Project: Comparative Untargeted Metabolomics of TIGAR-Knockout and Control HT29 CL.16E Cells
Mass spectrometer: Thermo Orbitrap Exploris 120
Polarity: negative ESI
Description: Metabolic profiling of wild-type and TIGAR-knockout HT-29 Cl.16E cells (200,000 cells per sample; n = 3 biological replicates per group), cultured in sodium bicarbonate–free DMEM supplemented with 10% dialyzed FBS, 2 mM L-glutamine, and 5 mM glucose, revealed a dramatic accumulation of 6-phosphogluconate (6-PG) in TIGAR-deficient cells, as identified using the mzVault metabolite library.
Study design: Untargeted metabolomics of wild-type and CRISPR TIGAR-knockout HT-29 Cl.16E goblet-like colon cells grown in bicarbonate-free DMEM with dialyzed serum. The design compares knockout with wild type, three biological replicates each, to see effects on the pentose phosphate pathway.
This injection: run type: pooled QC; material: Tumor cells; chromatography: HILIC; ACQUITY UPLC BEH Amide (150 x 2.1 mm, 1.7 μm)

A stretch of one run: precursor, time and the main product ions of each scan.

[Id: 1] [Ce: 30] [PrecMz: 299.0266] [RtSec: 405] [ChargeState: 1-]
Ion m/z	INTENSITY
78.9591	11.6
158.9249	5.9
201.0709	10.1
202.0788	100.0
203.0865	45.5
280.8674	9.8
280.9323	4.3
282.9951	44.4
283.9948	5.1
299.0261	48.5
$$$$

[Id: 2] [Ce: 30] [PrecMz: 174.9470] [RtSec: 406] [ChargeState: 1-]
Ion m/z	INTENSITY
78.9591	100.0
155.9470	2.7
156.9443	2.0
174.9471	10.0
$$$$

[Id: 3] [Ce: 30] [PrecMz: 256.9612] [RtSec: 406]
Ion m/z	INTENSITY
78.9591	22.1
96.9696	19.2
158.9260	10.2
201.0708	8.5
202.0788	100.0
202.1020	6.5
203.0863	49.7
214.9146	8.2
238.9501	13.2
256.9611	51.4
$$$$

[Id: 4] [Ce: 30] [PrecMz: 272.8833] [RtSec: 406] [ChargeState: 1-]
Ion m/z	INTENSITY
78.9592	4.0
116.9286	100.0
117.9292	3.7
143.0463	4.4
177.9026	4.8
201.0712	3.2
202.0788	25.1
203.0865	11.5
254.8727	7.5
272.8841	19.9
$$$$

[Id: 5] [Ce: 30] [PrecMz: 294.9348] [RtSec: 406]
Ion m/z	INTENSITY
78.9591	22.6
111.0089	6.4
138.9801	17.1
174.9472	10.4
202.0788	55.6
203.0865	26.1
258.9142	9.1
275.8792	7.2
276.8700	100.0
277.8694	11.5
$$$$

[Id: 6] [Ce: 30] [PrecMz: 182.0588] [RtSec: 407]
Ion m/z	INTENSITY
54.9757	2.5
78.9590	16.3
112.9612	100.0
136.9646	2.2
$$$$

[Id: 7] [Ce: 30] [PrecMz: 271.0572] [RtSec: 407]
Ion m/z	INTENSITY
78.9593	5.0
96.9695	6.5
114.9340	22.3
128.0360	5.3
143.0467	11.8
201.0705	9.7
202.0552	6.0
202.0788	100.0
202.1021	5.5
203.0863	58.0
$$$$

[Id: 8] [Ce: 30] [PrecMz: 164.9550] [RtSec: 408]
Ion m/z	INTENSITY
43.0682	0.9
47.9879	0.8
75.0086	1.6
97.9695	1.0
98.9633	19.3
121.0296	21.3
137.9406	2.8
147.0451	1.3
149.0098	3.6
164.9549	100.0
$$$$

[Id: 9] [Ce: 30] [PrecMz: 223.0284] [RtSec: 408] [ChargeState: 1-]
Ion m/z	INTENSITY
78.9590	3.9
101.0267	2.1
113.0354	2.9
126.0559	7.3
180.9794	1.8
201.0707	7.2
202.0788	71.1
203.0861	37.8
223.0282	100.0
$$$$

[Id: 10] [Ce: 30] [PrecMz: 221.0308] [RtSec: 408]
Ion m/z	INTENSITY
78.9588	19.0
79.9926	2.6
92.0110	2.4
178.9836	49.0
201.0705	8.4
202.0788	100.0
202.1021	5.0
203.0858	49.6
221.0308	45.7
$$$$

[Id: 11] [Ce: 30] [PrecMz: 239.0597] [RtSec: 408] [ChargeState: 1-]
Ion m/z	INTENSITY
78.9592	7.8
91.0223	6.2
96.9699	5.2
116.9287	5.7
117.9293	4.2
201.0719	9.5
202.0788	70.9
203.0864	35.2
223.0284	100.0
224.0273	12.2
$$$$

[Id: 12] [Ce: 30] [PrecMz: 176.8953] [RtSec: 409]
Ion m/z	INTENSITY
78.9590	100.0
80.9633	4.6
158.9249	8.8
176.8954	8.8
$$$$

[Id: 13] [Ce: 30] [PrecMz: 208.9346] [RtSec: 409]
Ion m/z	INTENSITY
78.9592	8.2
85.0297	6.9
201.0719	8.9
202.0788	100.0
203.0867	58.8
$$$$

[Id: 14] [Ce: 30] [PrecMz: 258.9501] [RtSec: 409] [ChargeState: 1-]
Ion m/z	INTENSITY
78.9590	60.9
96.9692	4.3
160.0075	2.2
166.0629	2.0
201.0701	5.6
202.0788	53.8
203.0864	29.7
218.9096	1.9
240.9401	9.3
258.9501	100.0
$$$$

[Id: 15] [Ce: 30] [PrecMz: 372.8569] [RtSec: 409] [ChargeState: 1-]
Ion m/z	INTENSITY
78.9590	79.7
96.9697	18.4
138.9799	8.1
201.0712	7.6
202.0551	5.6
202.0788	88.8
203.0869	40.0
234.9136	12.2
318.9196	4.2
372.8577	100.0
$$$$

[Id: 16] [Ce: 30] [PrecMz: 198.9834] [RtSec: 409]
Ion m/z	INTENSITY
72.0091	17.5
78.9591	100.0
96.9696	14.7
125.0162	9.9
137.0167	6.7
162.0563	3.9
179.9839	13.6
180.9822	13.0
181.0066	26.0
183.0038	5.6
$$$$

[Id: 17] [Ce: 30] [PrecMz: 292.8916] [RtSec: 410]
Ion m/z	INTENSITY
78.9592	2.2
201.0711	5.3
202.0788	53.6
203.0861	23.0
221.0312	2.1
236.1051	2.1
274.8809	100.0
275.8800	9.4
292.8917	17.4
$$$$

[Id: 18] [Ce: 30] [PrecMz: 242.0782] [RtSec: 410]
Ion m/z	INTENSITY
78.9592	12.6
93.0183	8.0
96.9696	8.3
100.0041	4.7
126.0569	5.2
198.1132	9.4
201.0722	7.9
202.0788	100.0
203.0860	55.1
225.0266	8.3
$$$$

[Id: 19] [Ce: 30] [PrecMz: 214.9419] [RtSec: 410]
Ion m/z	INTENSITY
78.9590	83.3
84.0145	3.9
96.9698	10.7
126.0562	15.9
140.0118	4.6
196.9314	4.1
197.0934	7.4
201.0715	11.2
202.0788	100.0
203.0863	47.8
$$$$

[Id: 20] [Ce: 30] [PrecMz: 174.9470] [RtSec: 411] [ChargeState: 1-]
Ion m/z	INTENSITY
78.9589	100.0
155.9468	6.3
156.9447	5.2
174.9466	9.4
$$$$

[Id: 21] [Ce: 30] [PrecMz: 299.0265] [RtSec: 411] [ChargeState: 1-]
Ion m/z	INTENSITY
78.9591	7.3
158.9253	6.6
201.0710	10.0
202.0788	100.0
202.1022	5.9
203.0858	45.3
280.8688	14.5
280.9312	5.7
282.9951	41.3
299.0265	53.2
$$$$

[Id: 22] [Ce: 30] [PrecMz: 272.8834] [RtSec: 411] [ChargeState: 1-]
Ion m/z	INTENSITY
78.9590	2.4
116.9286	100.0
117.9289	4.9
143.0465	2.4
177.9032	6.4
201.0707	2.1
202.0788	23.7
203.0868	11.4
254.8726	6.1
272.8838	20.2
$$$$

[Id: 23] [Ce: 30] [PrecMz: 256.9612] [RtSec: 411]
Ion m/z	INTENSITY
78.9590	27.4
96.9695	20.5
158.9248	14.4
201.0717	12.6
202.0788	100.0
203.0858	41.5
214.9144	9.1
238.9030	4.5
238.9492	18.5
256.9613	67.3
$$$$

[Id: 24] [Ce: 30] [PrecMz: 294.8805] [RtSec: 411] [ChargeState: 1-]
Ion m/z	INTENSITY
78.9591	18.5
138.9800	13.2
174.9470	9.0
202.0788	48.9
203.0863	24.7
258.9152	10.2
275.8809	9.1
276.8702	100.0
277.8705	8.6
294.8805	75.6
$$$$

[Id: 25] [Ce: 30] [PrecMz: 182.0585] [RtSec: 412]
Ion m/z	INTENSITY
54.9757	2.5
78.9590	14.6
112.9610	100.0
$$$$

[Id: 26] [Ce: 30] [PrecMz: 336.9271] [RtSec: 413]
Ion m/z	INTENSITY
78.9592	14.2
96.9698	7.3
143.0466	8.2
198.9183	6.3
201.0713	10.5
202.0788	100.0
203.0854	50.5
318.9202	38.2
319.9205	6.0
336.9320	11.2
$$$$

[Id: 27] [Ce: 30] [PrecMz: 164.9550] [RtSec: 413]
Ion m/z	INTENSITY
49.9901	0.8
62.0374	1.0
75.0088	1.9
98.9632	20.4
121.0296	23.2
137.9400	1.0
149.0102	3.7
149.0233	0.9
164.9550	100.0
$$$$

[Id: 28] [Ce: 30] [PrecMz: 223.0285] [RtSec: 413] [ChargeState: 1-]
Ion m/z	INTENSITY
50.0547	1.9
78.9589	4.6
91.9239	2.0
113.0353	2.2
126.0566	8.7
180.9801	2.0
201.0723	8.8
202.0788	72.3
203.0864	34.6
223.0284	100.0
$$$$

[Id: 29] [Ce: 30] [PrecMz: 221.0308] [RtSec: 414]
Ion m/z	INTENSITY
78.9589	21.8
79.0091	2.7
178.9839	79.4
179.9835	3.1
201.0716	9.5
202.0788	100.0
203.0867	57.2
221.0310	70.5
$$$$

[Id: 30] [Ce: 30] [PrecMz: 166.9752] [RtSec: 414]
Ion m/z	INTENSITY
68.9958	23.9
73.0761	7.5
76.9703	9.9
78.9591	87.2
87.0154	8.1
122.9856	14.4
148.9735	100.0
$$$$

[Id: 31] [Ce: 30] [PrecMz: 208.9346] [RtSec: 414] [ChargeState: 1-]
Ion m/z	INTENSITY
51.0324	3.5
78.9595	8.2
85.0299	4.9
201.0714	12.9
202.0788	100.0
203.0865	60.3
$$$$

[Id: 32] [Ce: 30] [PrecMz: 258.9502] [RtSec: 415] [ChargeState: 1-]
Ion m/z	INTENSITY
72.9035	2.2
78.9590	50.6
86.0621	2.3
96.9696	2.9
201.0720	11.4
202.0788	100.0
203.0861	46.8
240.9408	7.7
258.9500	90.0
$$$$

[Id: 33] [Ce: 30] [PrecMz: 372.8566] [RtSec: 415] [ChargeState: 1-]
Ion m/z	INTENSITY
78.9590	41.4
96.9697	14.8
128.0357	4.4
138.9803	4.9
201.0719	11.4
202.0788	100.0
203.0861	49.1
234.9141	7.2
357.0142	3.9
372.8592	49.0
$$$$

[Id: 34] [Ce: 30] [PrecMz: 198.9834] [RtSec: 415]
Ion m/z	INTENSITY
72.0091	24.0
78.9590	100.0
96.9695	10.5
125.0162	9.9
137.0160	11.2
156.9452	3.8
179.9839	17.7
180.9819	22.8
181.0067	32.7
183.0042	6.6
$$$$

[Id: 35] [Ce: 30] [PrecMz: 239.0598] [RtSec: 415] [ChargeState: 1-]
Ion m/z	INTENSITY
78.9592	6.8
91.0224	7.0
116.9290	4.8
117.9288	4.9
201.0714	5.6
202.0788	69.9
203.0863	36.1
223.0283	100.0
223.0567	4.0
224.0289	11.3
$$$$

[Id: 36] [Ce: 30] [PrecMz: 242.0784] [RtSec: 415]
Ion m/z	INTENSITY
78.9594	7.2
85.0299	4.4
93.0176	5.5
96.9698	3.8
126.0560	3.3
198.1139	9.7
201.0713	9.8
202.0788	100.0
203.0866	54.5
225.0258	8.3
$$$$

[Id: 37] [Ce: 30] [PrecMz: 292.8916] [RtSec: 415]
Ion m/z	INTENSITY
74.0247	2.5
78.9596	3.6
201.0722	11.4
202.0788	69.4
203.0865	37.8
221.0309	2.6
274.8810	100.0
275.8814	9.5
292.8919	18.5
$$$$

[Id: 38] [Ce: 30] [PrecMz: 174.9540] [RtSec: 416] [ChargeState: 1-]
Ion m/z	INTENSITY
78.9590	100.0
155.9467	8.4
156.9445	7.7
$$$$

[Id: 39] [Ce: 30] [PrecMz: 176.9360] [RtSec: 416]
Ion m/z	INTENSITY
41.9985	4.0
78.9590	100.0
80.9635	5.1
108.9040	2.3
112.1054	2.4
114.9735	2.4
157.0013	3.3
157.9449	3.0
158.9259	8.1
176.9376	4.0
$$$$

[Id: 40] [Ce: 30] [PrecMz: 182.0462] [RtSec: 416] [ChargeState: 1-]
Ion m/z	INTENSITY
78.9590	9.2
112.9611	100.0
$$$$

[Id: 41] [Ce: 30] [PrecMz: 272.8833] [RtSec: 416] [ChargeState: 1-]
Ion m/z	INTENSITY
78.9591	3.1
116.9286	100.0
117.9287	5.0
177.9033	4.6
201.0706	3.8
202.0788	30.4
203.0863	14.0
254.8721	6.0
272.8838	19.9
$$$$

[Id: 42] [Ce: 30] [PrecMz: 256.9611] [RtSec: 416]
Ion m/z	INTENSITY
78.9592	10.3
96.9694	12.9
158.9257	8.2
201.0712	9.0
202.0788	100.0
202.1022	4.8
203.0863	41.0
214.9147	9.8
238.9509	18.5
256.9608	67.2
$$$$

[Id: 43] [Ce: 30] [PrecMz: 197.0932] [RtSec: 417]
Ion m/z	INTENSITY
72.0090	4.6
78.9590	6.0
125.0165	2.7
126.0560	22.8
154.9474	15.0
178.8946	16.5
178.9836	100.0
179.9839	9.7
181.0061	8.9
197.0936	2.5
$$$$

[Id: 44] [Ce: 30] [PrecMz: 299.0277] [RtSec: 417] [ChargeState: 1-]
Ion m/z	INTENSITY
78.9592	8.0
135.9452	71.9
201.0719	8.7
202.0788	100.0
203.0867	52.5
280.8666	6.6
280.9330	4.8
282.9948	49.2
283.9963	7.6
299.0264	59.6
$$$$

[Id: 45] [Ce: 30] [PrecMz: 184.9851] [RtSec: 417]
Ion m/z	INTENSITY
56.9729	3.0
78.9592	3.6
96.9699	5.5
97.0661	4.9
113.0612	2.7
113.9645	2.7
114.9583	100.0
135.9457	10.8
166.9834	3.3
$$$$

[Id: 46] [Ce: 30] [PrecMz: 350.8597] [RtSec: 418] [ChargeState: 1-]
Ion m/z	INTENSITY
78.9594	3.8
96.9698	3.9
116.9285	69.5
117.9290	6.1
201.0714	9.4
202.0788	100.0
203.0861	55.7
255.8806	5.8
278.8727	4.4
332.8419	6.5
$$$$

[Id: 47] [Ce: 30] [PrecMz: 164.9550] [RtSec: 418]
Ion m/z	INTENSITY
40.0309	0.7
75.0088	1.8
98.9633	23.3
109.1142	0.8
121.0296	18.7
137.9408	1.0
147.0451	1.1
149.0094	3.6
164.9550	100.0
$$$$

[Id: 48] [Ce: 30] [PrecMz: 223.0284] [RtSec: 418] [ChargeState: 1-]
Ion m/z	INTENSITY
78.9590	2.5
113.0352	3.1
126.0563	7.7
179.9837	3.0
180.9798	2.6
201.0705	6.9
202.0551	3.4
202.0788	62.9
203.0859	30.5
223.0284	100.0
$$$$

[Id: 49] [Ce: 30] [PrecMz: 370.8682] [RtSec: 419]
Ion m/z	INTENSITY
61.9886	2.9
78.9590	4.5
125.8882	3.4
187.0246	2.5
201.0709	9.1
202.0553	6.1
202.0788	100.0
203.0866	50.6
352.8573	6.3
370.8687	49.4
$$$$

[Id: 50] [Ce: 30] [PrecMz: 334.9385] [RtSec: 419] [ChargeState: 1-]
Ion m/z	INTENSITY
78.9591	7.2
109.0663	5.2
197.0469	5.1
201.0713	11.9
202.0788	100.0
203.0861	49.6
215.0572	8.8
316.8635	6.0
316.9298	12.6
334.9389	28.7
$$$$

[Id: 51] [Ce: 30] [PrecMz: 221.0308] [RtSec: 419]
Ion m/z	INTENSITY
61.0608	3.0
78.9589	21.4
178.9839	76.2
179.9843	3.7
201.0714	11.3
202.0551	6.5
202.0788	100.0
202.1022	5.6
203.0859	40.3
221.0309	74.4
$$$$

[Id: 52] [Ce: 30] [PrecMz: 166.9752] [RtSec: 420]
Ion m/z	INTENSITY
41.9985	6.6
47.9066	6.6
68.9960	20.4
76.9702	8.2
78.9592	38.1
106.9190	8.2
122.9853	8.5
148.9736	100.0
149.0101	8.3
150.9904	7.1
$$$$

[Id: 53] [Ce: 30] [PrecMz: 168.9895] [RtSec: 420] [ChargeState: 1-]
Ion m/z	INTENSITY
78.9595	78.6
96.9699	100.0
98.0246	28.7
114.0371	22.4
150.9904	26.2
151.9996	27.1
$$$$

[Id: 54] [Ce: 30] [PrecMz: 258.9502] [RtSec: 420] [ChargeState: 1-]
Ion m/z	INTENSITY
78.9591	55.8
96.9697	5.4
113.0352	2.8
160.0081	2.8
202.0788	16.8
203.0869	8.0
239.9516	2.8
240.0873	2.5
240.9413	9.1
258.9504	100.0
$$$$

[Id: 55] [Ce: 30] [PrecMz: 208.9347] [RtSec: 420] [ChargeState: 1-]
Ion m/z	INTENSITY
70.0123	3.4
78.9590	7.1
85.0294	5.6
103.1057	3.0
201.0715	12.6
202.0788	100.0
203.0862	53.9
$$$$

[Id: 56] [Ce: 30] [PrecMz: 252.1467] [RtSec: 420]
Ion m/z	INTENSITY
78.9591	15.5
96.9697	14.4
156.9358	4.4
201.0708	3.0
202.0788	30.0
203.0865	14.0
210.1247	13.3
216.9033	10.0
234.9138	100.0
$$$$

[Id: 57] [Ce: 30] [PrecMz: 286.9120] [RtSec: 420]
Ion m/z	INTENSITY
78.9592	6.7
201.0713	9.1
202.0788	100.0
203.0866	36.9
217.9899	3.3
232.9251	81.1
232.9536	5.8
233.9249	5.3
278.8740	3.3
$$$$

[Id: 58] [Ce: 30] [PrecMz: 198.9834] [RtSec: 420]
Ion m/z	INTENSITY
72.0091	25.0
78.9590	100.0
96.9698	16.5
125.0162	14.2
137.0167	10.3
155.9472	5.2
179.9840	31.4
180.9817	31.3
181.0064	33.2
183.0032	11.6
$$$$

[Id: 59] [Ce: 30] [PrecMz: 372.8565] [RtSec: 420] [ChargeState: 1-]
Ion m/z	INTENSITY
78.9590	40.4
96.9699	12.6
138.9798	3.9
172.9600	3.3
201.0710	11.3
202.0788	100.0
203.0863	54.3
234.9147	7.6
357.0173	3.2
372.8594	51.2
$$$$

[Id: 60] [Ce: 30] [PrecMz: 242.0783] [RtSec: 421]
Ion m/z	INTENSITY
78.9592	8.5
93.0179	7.2
96.9694	5.1
100.0043	6.2
198.1131	15.4
201.0712	10.0
202.0788	100.0
203.0868	48.7
225.0268	8.5
226.0268	4.6
$$$$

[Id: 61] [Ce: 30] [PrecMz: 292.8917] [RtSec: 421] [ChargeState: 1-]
Ion m/z	INTENSITY
78.9591	3.3
201.0703	3.1
202.0788	47.8
203.0864	21.8
274.8809	100.0
275.8800	13.2
292.8910	17.5
$$$$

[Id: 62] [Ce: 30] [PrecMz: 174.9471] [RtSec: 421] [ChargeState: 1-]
Ion m/z	INTENSITY
78.9590	100.0
155.9471	13.5
156.9442	15.9
174.9462	9.1
$$$$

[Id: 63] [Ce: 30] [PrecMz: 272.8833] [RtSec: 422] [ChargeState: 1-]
Ion m/z	INTENSITY
116.9286	100.0
117.9286	5.6
177.9034	5.5
201.0709	2.8
202.0788	20.6
203.0858	10.5
254.8731	6.0
272.8836	20.2
$$$$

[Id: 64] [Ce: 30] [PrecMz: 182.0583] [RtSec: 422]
Ion m/z	INTENSITY
78.9591	9.4
112.9610	100.0
$$$$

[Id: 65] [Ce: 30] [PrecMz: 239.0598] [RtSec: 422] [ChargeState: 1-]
Ion m/z	INTENSITY
78.9589	3.7
91.0221	6.8
96.9700	4.1
116.9288	7.4
117.9288	4.8
201.0719	4.2
202.0788	65.1
203.0864	27.5
223.0283	100.0
224.0294	11.7
$$$$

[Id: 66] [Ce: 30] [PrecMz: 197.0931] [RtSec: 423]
Ion m/z	INTENSITY
72.0090	4.3
78.9591	3.8
126.0559	16.7
154.9473	13.9
178.8938	14.7
178.9836	100.0
179.9835	8.7
181.0061	6.6
197.0932	2.1
$$$$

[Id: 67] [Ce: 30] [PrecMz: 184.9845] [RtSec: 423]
Ion m/z	INTENSITY
56.9727	2.4
78.9592	2.4
96.9696	4.3
97.0657	6.7
111.0451	2.2
113.0611	3.0
113.9648	2.3
114.9581	100.0
135.9451	9.6
166.9841	4.3
$$$$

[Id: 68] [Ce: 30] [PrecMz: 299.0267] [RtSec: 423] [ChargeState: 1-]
Ion m/z	INTENSITY
78.9593	6.7
135.9449	4.6
201.0709	7.7
202.0788	100.0
203.0863	49.9
280.8681	9.0
280.9303	3.9
282.9956	42.4
283.9963	5.2
299.0265	53.9
$$$$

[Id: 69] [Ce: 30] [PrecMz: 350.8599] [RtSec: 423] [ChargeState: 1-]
Ion m/z	INTENSITY
78.9594	5.1
116.9286	100.0
117.9290	8.3
201.0714	10.7
202.0788	99.4
202.1020	4.3
203.0862	49.4
255.8821	6.2
278.8711	4.8
332.8434	8.5
$$$$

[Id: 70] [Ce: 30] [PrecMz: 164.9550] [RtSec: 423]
Ion m/z	INTENSITY
52.9546	0.6
75.0083	0.9
93.0205	0.8
98.9632	20.6
121.0295	20.8
137.9406	1.7
149.0098	3.6
164.9549	100.0
$$$$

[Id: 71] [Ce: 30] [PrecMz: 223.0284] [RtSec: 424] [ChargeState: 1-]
Ion m/z	INTENSITY
126.0560	7.2
171.9810	1.6
179.9838	4.1
180.9806	4.0
201.0709	6.1
202.0552	3.1
202.0788	56.1
203.0862	25.0
223.0284	100.0
$$$$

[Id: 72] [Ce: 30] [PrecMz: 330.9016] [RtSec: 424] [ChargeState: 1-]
Ion m/z	INTENSITY
57.9758	10.4
78.9591	6.5
96.9695	15.7
143.0465	3.2
201.0710	11.7
202.0788	100.0
203.0860	47.3
256.9610	4.0
276.8710	6.5
294.8820	21.0
$$$$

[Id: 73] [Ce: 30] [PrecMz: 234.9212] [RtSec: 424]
Ion m/z	INTENSITY
78.9591	56.9
114.9337	9.7
201.0697	13.4
202.0560	6.4
202.0788	100.0
203.0864	50.2
215.9134	24.7
216.8737	5.8
216.9056	48.2
220.1442	4.4
$$$$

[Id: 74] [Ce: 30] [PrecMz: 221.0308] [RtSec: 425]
Ion m/z	INTENSITY
56.9957	15.6
72.9697	3.8
78.9591	2.3
178.9837	100.0
179.9846	6.1
196.9946	2.8
201.0709	5.1
202.0788	59.7
203.0865	24.9
221.0307	95.3
$$$$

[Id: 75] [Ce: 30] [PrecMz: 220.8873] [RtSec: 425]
Ion m/z	INTENSITY
56.9957	17.2
72.9696	6.1
78.9590	2.5
178.9835	100.0
179.9849	3.3
196.9941	3.9
201.0707	4.9
202.0788	47.8
203.0859	24.1
220.8869	21.4
$$$$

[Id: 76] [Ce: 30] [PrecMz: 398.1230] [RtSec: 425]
Ion m/z	INTENSITY
61.9883	100.0
70.0685	2.9
122.1312	2.9
127.8656	2.6
201.0710	11.7
202.0788	99.7
203.0859	48.8
324.7044	3.8
$$$$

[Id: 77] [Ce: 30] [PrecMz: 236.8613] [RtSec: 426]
Ion m/z	INTENSITY
60.9932	6.7
72.9697	83.1
78.9589	10.4
95.9854	10.3
116.9286	100.0
117.9289	5.1
201.0698	6.1
202.0788	77.7
203.0857	41.8
236.8610	64.0
$$$$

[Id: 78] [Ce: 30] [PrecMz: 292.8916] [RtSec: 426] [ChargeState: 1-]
Ion m/z	INTENSITY
72.9700	9.4
78.9591	4.2
201.0706	9.9
202.0788	98.8
202.1021	4.7
203.0867	42.8
236.8612	100.0
254.8717	4.4
274.8809	23.2
275.8816	4.6
$$$$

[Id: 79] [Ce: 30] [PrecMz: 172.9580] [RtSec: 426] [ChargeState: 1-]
Ion m/z	INTENSITY
78.9590	10.6
154.9474	100.0
155.9471	22.4
156.9435	7.3
172.9581	9.9
$$$$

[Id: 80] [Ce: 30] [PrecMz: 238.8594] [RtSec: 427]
Ion m/z	INTENSITY
60.9931	6.8
72.9698	59.4
74.9680	25.4
91.0220	7.1
95.9859	11.0
201.0707	7.8
202.0788	70.2
203.0868	32.5
223.0285	100.0
238.8596	65.3
$$$$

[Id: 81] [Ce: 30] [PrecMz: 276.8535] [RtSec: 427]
Ion m/z	INTENSITY
78.9449	3.4
136.0229	2.1
156.1989	2.5
201.0712	9.8
202.0788	92.6
203.0860	39.9
220.8592	4.2
220.8871	100.0
238.8974	4.0
$$$$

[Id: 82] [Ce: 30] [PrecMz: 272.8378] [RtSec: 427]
Ion m/z	INTENSITY
60.9931	37.4
78.9592	4.1
116.9287	3.5
201.0721	13.2
202.0788	100.0
203.0863	48.7
214.8385	3.1
246.8582	30.3
$$$$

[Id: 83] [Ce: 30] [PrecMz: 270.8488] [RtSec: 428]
Ion m/z	INTENSITY
60.9932	12.7
150.9472	10.4
201.0706	9.8
202.0585	2.4
202.0788	100.0
203.0866	48.3
223.2580	2.6
229.7942	2.5
270.8488	42.5
$$$$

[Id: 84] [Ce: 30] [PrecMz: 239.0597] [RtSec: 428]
Ion m/z	INTENSITY
60.9931	11.4
72.9697	100.0
74.9678	46.0
95.9858	16.5
97.9837	7.5
201.0707	6.6
202.0788	62.1
203.0857	28.5
223.0283	96.4
224.0298	8.4
$$$$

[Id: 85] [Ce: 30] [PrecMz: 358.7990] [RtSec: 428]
Ion m/z	INTENSITY
154.9480	2.6
201.0705	12.2
202.0788	90.7
203.0862	46.0
220.8871	100.0
236.8595	17.3
316.8282	3.0
$$$$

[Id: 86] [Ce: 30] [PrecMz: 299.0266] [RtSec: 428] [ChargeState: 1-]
Ion m/z	INTENSITY
150.9895	4.0
201.0714	11.8
202.0562	3.4
202.0788	100.0
203.0865	47.7
240.8578	2.8
282.9951	35.7
283.9961	4.1
299.0263	35.9
$$$$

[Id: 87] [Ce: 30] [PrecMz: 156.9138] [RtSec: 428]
Ion m/z	INTENSITY
59.0267	10.7
72.9699	12.8
74.9939	100.0
78.9593	28.9
113.0613	18.8
156.9122	15.3
$$$$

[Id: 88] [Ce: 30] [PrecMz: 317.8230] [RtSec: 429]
Ion m/z	INTENSITY
201.0709	13.3
202.0788	100.0
203.0868	48.5
210.7973	2.9
243.1240	3.4
$$$$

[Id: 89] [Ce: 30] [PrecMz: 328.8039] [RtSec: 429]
Ion m/z	INTENSITY
60.9933	6.3
72.9697	16.3
201.0715	11.2
202.0788	100.0
203.0863	48.6
252.0581	2.9
270.8484	5.9
272.8450	11.9
290.8568	5.2
328.8042	34.9
$$$$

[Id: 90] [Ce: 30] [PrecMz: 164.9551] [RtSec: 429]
Ion m/z	INTENSITY
75.0087	0.5
97.9696	0.5
98.9632	19.6
121.0295	3.5
147.0452	1.1
149.0095	3.7
164.9549	100.0
$$$$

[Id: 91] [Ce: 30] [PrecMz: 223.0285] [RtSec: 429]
Ion m/z	INTENSITY
56.9959	11.2
63.9304	2.0
72.9697	2.4
117.0028	2.0
126.0561	6.6
180.9819	2.0
201.0704	8.0
202.0788	70.8
203.0863	36.1
223.0286	100.0
$$$$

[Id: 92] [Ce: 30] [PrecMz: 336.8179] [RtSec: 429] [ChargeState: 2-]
Ion m/z	INTENSITY
95.0627	2.9
172.9185	4.3
201.0712	12.5
202.0788	100.0
203.0869	52.5
236.8611	64.7
238.8589	5.7
254.8734	3.1
318.8267	4.4
354.8135	3.2
$$$$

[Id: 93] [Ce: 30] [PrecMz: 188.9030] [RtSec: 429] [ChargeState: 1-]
Ion m/z	INTENSITY
150.9470	100.0
157.0591	8.5
188.9038	27.5
$$$$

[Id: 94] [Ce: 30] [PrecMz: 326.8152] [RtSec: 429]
Ion m/z	INTENSITY
60.9930	4.6
96.8571	2.6
100.1279	3.5
201.0706	9.6
202.0551	5.2
202.0788	100.0
203.0857	41.2
270.8486	56.9
271.8471	3.2
288.8594	16.6
$$$$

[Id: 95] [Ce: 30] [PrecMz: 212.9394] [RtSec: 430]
Ion m/z	INTENSITY
64.9705	10.4
72.9698	7.8
74.9939	8.1
148.1133	10.5
156.9132	13.0
174.9235	6.8
174.9834	47.9
201.0715	9.9
202.0788	100.0
203.0859	51.5
$$$$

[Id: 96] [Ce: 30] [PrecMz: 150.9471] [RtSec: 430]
Ion m/z	INTENSITY
56.0088	31.8
94.9808	100.0
142.1005	30.8
150.9470	51.9
$$$$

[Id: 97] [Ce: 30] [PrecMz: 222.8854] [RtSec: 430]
Ion m/z	INTENSITY
56.9957	20.0
72.9695	4.2
77.9883	3.1
112.0698	2.8
136.1153	3.1
183.0928	3.1
201.0706	11.5
202.0788	100.0
203.0861	51.9
222.8856	18.5
$$$$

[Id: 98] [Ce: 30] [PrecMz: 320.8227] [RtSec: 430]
Ion m/z	INTENSITY
61.9375	2.9
72.9697	5.4
179.8009	2.7
201.0710	9.9
202.0788	100.0
203.0869	42.1
236.8609	74.0
254.8700	3.2
$$$$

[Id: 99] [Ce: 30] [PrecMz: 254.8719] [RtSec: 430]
Ion m/z	INTENSITY
78.9590	3.2
172.9168	13.6
201.0718	14.4
202.0788	100.0
203.0863	59.2
$$$$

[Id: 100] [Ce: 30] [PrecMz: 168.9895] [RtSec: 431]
Ion m/z	INTENSITY
100.9290	62.5
150.9889	100.0
151.9547	56.4
168.9901	96.9
$$$$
